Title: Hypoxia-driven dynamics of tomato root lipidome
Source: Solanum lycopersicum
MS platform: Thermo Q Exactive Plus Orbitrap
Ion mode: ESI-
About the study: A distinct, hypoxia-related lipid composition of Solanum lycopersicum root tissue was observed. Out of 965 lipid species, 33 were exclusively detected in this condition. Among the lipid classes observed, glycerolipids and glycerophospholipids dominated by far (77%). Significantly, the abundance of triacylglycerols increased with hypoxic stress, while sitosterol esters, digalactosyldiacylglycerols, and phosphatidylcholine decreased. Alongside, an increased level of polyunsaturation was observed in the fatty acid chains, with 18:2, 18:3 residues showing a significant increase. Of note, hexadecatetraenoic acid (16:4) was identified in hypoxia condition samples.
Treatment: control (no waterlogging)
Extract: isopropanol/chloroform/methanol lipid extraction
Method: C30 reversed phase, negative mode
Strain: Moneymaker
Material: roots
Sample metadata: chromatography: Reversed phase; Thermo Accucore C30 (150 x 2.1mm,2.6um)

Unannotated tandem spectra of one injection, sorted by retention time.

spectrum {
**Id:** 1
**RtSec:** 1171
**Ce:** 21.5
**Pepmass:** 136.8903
"136.890","100"
"93.033","12"
"93.044","11"
"52.027","4"
"113.063","3"
"131.916","3"
}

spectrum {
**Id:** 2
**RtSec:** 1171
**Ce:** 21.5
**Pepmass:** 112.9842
"68.994","100"
"112.984","11"
}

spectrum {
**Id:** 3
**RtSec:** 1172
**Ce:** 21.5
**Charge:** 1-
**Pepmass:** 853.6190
"71.208","100"
"71.212","71"
"614.218","41"
"196.434","36"
"281.434","35"
"321.131","31"
"95.735","31"
"77.817","31"
"116.465","28"
"111.006","26"
"68.476","26"
}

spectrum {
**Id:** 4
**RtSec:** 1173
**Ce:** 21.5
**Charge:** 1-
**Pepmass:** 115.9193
"115.919","100"
"99.924","10"
}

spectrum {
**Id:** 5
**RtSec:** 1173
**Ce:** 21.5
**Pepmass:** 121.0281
"121.028","100"
"70.903","10"
"70.899","7"
"91.967","2"
}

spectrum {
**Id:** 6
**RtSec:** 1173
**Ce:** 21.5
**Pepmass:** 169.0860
"125.096","100"
"70.090","66"
"169.086","30"
"62.963","6"
}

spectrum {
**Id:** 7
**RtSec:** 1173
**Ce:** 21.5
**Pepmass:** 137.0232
"137.023","100"
"93.033","64"
"93.044","64"
}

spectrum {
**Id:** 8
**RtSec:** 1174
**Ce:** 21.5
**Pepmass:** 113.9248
"113.925","100"
"68.994","83"
"69.998","74"
"97.930","12"
"59.049","2"
"57.033","2"
}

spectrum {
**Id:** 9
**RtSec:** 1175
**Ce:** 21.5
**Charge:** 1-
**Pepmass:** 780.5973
"112.984","100"
"68.994","11"
}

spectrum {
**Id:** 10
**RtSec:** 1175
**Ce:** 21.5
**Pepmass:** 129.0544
"70.997","100"
"71.001","71"
"85.028","46"
"99.924","36"
"71.984","30"
}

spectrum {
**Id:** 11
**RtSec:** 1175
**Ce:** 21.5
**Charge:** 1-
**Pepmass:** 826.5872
"158.974","100"
"115.919","41"
"100.932","16"
"279.233","2"
}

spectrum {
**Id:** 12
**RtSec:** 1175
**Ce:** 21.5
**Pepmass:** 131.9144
"115.919","100"
"99.924","10"
"100.932","8"
}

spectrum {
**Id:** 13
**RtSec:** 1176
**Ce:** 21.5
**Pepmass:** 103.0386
"57.033","100"
"103.038","33"
"100.925","30"
"59.049","27"
"86.933","15"
}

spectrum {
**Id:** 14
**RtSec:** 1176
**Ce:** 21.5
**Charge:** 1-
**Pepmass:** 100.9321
"100.932","100"
"74.961","1"
"57.033","1"
}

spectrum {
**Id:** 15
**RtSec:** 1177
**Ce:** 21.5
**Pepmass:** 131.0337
"113.925","100"
"99.924","41"
"87.044","34"
"85.064","16"
"131.034","15"
"104.972","10"
"98.937","9"
}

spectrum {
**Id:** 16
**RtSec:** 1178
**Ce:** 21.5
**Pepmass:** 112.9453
"68.994","100"
}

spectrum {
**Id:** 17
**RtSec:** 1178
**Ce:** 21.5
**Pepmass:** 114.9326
"114.933","100"
"99.924","54"
"68.994","44"
"97.930","9"
}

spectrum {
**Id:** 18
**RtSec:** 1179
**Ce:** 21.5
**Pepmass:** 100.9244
"100.925","100"
"83.098","3"
}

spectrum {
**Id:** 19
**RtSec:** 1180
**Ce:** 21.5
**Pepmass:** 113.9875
"68.994","100"
"69.998","93"
"113.987","19"
"97.930","7"
"59.049","2"
}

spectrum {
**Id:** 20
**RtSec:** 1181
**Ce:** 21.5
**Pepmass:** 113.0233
"68.994","100"
}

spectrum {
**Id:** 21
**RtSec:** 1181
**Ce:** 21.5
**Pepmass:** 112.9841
"68.994","100"
"112.984","11"
}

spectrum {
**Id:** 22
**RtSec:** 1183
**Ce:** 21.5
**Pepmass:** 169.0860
"125.096","100"
"70.797","39"
"169.086","36"
"93.247","6"
"71.565","5"
}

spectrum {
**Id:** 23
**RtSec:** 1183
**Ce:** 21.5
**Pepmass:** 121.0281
"121.028","100"
"94.028","5"
"88.086","4"
"114.908","3"
}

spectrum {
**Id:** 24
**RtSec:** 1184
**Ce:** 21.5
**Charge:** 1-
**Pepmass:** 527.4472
"527.447","100"
"134.135","3"
"365.337","3"
"250.300","2"
"71.052","2"
}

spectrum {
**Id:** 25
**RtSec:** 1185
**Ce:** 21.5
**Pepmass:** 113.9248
"68.994","100"
"69.998","95"
"113.925","53"
"97.930","6"
"59.049","4"
"53.938","2"
}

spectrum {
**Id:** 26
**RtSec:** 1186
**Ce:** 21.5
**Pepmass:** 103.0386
"57.033","100"
"103.039","31"
"59.049","18"
}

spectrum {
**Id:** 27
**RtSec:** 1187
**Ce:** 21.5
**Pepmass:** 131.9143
"115.919","100"
"99.924","9"
"100.932","7"
}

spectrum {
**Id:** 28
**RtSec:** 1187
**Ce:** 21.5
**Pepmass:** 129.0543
"71.000","100"
"85.028","36"
"61.332","22"
"64.924","19"
"77.505","19"
"57.706","18"
}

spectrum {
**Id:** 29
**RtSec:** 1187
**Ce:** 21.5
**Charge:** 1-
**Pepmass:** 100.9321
"100.932","100"
"100.925","40"
"99.924","37"
"100.902","1"
}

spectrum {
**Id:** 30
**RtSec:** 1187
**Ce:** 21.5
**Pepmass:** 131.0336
"113.925","100"
"87.044","50"
"99.924","42"
"131.033","15"
"85.064","14"
"121.023","11"
}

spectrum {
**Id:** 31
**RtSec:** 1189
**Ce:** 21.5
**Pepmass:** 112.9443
"68.994","100"
}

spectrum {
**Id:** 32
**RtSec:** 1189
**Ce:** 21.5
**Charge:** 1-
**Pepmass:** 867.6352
"70.402","100"
"88.971","13"
"862.640","13"
"380.482","12"
"107.723","11"
"144.409","11"
"99.257","11"
"104.440","11"
}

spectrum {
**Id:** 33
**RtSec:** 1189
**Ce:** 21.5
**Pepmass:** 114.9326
"114.933","100"
"99.924","59"
"68.994","37"
"97.930","9"
"83.872","2"
"95.897","2"
}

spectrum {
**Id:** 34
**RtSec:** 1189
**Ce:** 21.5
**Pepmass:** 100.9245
"100.925","100"
"83.929","3"
}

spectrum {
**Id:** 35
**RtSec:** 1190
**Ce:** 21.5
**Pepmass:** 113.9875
"68.994","100"
"69.998","86"
"113.988","17"
"97.930","11"
"59.049","4"
"57.033","3"
"54.066","2"
"111.130","2"
"56.036","2"
"76.074","2"
}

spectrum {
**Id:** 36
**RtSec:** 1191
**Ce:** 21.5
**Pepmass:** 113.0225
"68.994","100"
}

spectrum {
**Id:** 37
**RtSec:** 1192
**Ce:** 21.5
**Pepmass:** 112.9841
"68.994","100"
"112.984","10"
}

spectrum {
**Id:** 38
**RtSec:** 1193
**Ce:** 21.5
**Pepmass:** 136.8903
"136.890","100"
"93.033","14"
"93.044","11"
"134.141","3"
}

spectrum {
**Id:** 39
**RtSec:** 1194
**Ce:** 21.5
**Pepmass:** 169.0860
"125.096","100"
"70.090","66"
"169.086","30"
"71.049","11"
}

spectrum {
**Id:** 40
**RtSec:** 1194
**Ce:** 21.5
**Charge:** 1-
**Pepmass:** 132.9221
"115.919","100"
"132.922","19"
"100.932","6"
"116.919","5"
}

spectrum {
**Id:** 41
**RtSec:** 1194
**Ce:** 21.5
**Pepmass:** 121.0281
"121.028","100"
"70.575","13"
"70.579","13"
"71.430","4"
"62.802","3"
}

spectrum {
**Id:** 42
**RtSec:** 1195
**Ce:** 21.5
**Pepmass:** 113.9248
"113.925","100"
"68.994","72"
"69.998","63"
"97.930","12"
"59.049","3"
"57.033","2"
}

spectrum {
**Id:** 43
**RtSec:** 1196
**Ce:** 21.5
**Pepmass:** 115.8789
"99.924","100"
}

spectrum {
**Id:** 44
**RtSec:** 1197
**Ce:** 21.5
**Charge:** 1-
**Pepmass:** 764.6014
"112.984","100"
"68.994","14"
"732.938","3"
"194.813","2"
"202.190","2"
"263.903","2"
"125.971","2"
"341.335","2"
"135.170","2"
}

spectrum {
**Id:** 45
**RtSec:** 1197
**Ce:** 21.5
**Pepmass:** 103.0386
"57.033","100"
"59.049","28"
"103.038","27"
"99.924","17"
"100.924","14"
}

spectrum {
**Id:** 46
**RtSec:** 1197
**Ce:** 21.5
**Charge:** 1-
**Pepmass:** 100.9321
"100.932","100"
"99.924","38"
"100.925","35"
"100.965","1"
"100.958","1"
}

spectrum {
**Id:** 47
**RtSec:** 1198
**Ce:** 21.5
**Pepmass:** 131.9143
"115.919","100"
"99.924","11"
"100.932","8"
}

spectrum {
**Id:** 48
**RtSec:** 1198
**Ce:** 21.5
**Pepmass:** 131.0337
"113.925","100"
"87.044","41"
"99.924","40"
"71.064","35"
"131.033","14"
"85.064","10"
}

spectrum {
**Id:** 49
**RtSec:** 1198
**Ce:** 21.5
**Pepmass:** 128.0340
"71.064","100"
"128.034","100"
"99.924","26"
"75.839","21"
"96.254","20"
}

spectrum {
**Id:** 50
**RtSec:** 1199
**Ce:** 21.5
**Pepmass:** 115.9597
"99.924","100"
"68.977","65"
"68.982","23"
}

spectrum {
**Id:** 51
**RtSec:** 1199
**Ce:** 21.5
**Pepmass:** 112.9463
"68.994","100"
}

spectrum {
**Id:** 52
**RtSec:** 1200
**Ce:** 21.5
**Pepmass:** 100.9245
"100.925","100"
"92.864","2"
}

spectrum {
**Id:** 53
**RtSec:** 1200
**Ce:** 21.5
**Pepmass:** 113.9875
"68.994","100"
"69.998","82"
"70.023","22"
"113.988","19"
"97.930","13"
"59.049","4"
}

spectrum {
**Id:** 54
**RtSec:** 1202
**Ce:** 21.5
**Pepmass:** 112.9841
"68.994","100"
"112.984","10"
}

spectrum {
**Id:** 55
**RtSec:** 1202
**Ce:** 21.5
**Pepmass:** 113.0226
"68.994","100"
}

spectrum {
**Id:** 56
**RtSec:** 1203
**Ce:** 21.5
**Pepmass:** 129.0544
"70.003","100"
"85.028","17"
"99.925","10"
}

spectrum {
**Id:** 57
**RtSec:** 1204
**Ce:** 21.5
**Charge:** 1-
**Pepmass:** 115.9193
"115.919","100"
"99.924","11"
}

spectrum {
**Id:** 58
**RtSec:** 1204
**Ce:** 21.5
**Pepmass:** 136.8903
"136.890","100"
"71.064","17"
"93.033","13"
"93.044","8"
"79.871","3"
"62.018","3"
"74.004","3"
}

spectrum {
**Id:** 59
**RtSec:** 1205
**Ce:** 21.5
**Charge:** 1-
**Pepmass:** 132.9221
"115.919","100"
"132.922","20"
"100.932","7"
"116.920","4"
}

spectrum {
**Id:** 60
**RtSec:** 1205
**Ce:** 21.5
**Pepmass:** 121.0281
"121.028","100"
"70.902","18"
"59.143","3"
"60.727","3"
"50.104","3"
}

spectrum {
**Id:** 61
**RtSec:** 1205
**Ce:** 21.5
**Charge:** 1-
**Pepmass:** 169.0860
"125.096","100"
"70.090","64"
"169.086","35"
"71.049","10"
"63.959","6"
"53.063","6"
}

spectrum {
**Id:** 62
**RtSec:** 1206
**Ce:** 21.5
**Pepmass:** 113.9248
"113.925","100"
"68.994","79"
"69.998","73"
"97.930","11"
"59.049","2"
"110.941","2"
}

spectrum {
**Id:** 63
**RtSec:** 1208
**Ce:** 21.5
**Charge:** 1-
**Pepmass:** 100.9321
"100.932","100"
"99.924","35"
"100.925","31"
"100.899","1"
"100.968","1"
"100.962","1"
}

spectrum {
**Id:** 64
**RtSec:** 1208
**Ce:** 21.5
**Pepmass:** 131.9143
"115.919","100"
"99.924","10"
"100.932","3"
}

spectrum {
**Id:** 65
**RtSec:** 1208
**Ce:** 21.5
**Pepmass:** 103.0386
"69.947","100"
"57.033","68"
"103.038","26"
"100.924","26"
"59.049","13"
}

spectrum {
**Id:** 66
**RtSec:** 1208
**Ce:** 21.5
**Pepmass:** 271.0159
"112.984","100"
"62.012","11"
"181.809","11"
}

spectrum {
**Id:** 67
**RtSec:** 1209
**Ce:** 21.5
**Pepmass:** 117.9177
"99.924","100"
"117.918","44"
"100.924","13"
"101.923","3"
}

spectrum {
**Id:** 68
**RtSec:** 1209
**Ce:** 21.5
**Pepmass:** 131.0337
"113.925","100"
"99.924","57"
"71.063","43"
"87.043","29"
"131.034","18"
"85.064","12"
"113.101","7"
}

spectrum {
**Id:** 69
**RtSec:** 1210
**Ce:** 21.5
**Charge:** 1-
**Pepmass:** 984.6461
"158.974","100"
"115.919","49"
"100.932","17"
}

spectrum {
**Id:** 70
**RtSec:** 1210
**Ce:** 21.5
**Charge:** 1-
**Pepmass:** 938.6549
"112.984","100"
"68.994","9"
"792.492","2"
}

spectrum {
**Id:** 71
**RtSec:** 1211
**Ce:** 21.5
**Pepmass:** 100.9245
"100.925","100"
"55.077","2"
"78.958","2"
}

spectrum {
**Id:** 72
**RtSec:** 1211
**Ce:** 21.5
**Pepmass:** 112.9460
"68.994","100"
}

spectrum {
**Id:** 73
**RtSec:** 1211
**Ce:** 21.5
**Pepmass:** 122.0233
"122.023","100"
"71.064","48"
"94.028","20"
}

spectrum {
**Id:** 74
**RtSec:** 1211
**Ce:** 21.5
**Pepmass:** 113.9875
"68.994","100"
"69.998","79"
"70.025","16"
"113.987","16"
"97.930","9"
"70.021","7"
"59.049","3"
"103.935","2"
}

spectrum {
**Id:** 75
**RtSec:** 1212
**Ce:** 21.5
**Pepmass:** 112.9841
"68.994","100"
"112.984","10"
}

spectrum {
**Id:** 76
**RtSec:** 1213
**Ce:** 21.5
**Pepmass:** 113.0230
"68.994","100"
}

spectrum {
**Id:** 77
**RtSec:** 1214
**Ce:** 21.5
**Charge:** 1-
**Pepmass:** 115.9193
"115.919","100"
"99.924","11"
"70.884","2"
"97.930","1"
}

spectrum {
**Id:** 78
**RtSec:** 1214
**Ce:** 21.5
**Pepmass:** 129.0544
"85.028","100"
"129.054","65"
"101.023","59"
"68.076","52"
}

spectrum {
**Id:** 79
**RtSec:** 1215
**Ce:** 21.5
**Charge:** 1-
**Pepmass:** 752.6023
"112.984","100"
"68.994","12"
"364.156","3"
"533.307","3"
"330.928","3"
"273.753","3"
"357.140","3"
"119.894","2"
}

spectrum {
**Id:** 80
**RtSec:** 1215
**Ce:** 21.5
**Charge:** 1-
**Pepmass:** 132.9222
"115.919","100"
"132.922","18"
"100.932","5"
"116.919","5"
}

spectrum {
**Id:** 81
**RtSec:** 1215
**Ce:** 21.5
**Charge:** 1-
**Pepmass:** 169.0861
"125.096","100"
"169.086","44"
"70.799","32"
"70.795","12"
"59.291","7"
"115.215","7"
"127.361","7"
"117.678","6"
"124.067","6"
"81.193","6"
}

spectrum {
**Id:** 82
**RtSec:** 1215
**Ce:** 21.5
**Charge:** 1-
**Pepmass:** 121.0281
"121.028","100"
"70.667","23"
"94.082","3"
"70.382","3"
"96.310","3"
"80.637","3"
"70.689","3"
"65.106","3"
}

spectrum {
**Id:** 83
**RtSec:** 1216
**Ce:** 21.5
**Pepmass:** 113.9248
"68.994","100"
"69.998","89"
"113.925","67"
"97.930","6"
"71.956","3"
"89.903","3"
"59.049","3"
"57.033","3"
"80.108","3"
"52.937","3"
"98.031","3"
}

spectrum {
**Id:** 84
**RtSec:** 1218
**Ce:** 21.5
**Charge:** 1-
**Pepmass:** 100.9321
"100.932","100"
"71.197","5"
"70.219","1"
}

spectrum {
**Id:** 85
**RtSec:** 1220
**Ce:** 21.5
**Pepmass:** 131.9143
"115.919","100"
"99.924","11"
"100.932","4"
"104.918","3"
}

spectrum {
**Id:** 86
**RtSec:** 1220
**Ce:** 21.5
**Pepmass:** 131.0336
"113.925","100"
"87.044","74"
"99.924","37"
"131.034","22"
"53.015","17"
}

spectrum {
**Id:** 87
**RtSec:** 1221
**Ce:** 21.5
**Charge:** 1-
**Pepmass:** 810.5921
"158.974","100"
"115.919","41"
"100.932","14"
"293.023","2"
"244.071","2"
"289.003","2"
}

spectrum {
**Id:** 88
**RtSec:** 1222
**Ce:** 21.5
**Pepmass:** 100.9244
"100.924","100"
"70.943","16"
"53.039","3"
}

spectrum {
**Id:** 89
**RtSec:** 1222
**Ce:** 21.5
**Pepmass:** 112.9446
"68.994","100"
}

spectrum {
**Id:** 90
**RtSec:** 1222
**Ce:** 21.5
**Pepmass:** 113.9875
"68.994","100"
"69.998","77"
"113.987","20"
"97.930","9"
"59.049","3"
"52.989","2"
"70.954","2"
}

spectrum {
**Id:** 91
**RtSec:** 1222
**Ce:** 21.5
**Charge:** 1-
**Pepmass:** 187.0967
"187.097","100"
"125.096","45"
"70.022","21"
"158.892","10"
"159.893","10"
"143.898","9"
"142.897","9"
"70.026","7"
"169.086","3"
"59.012","3"
"113.924","3"
"159.180","3"
"58.969","2"
}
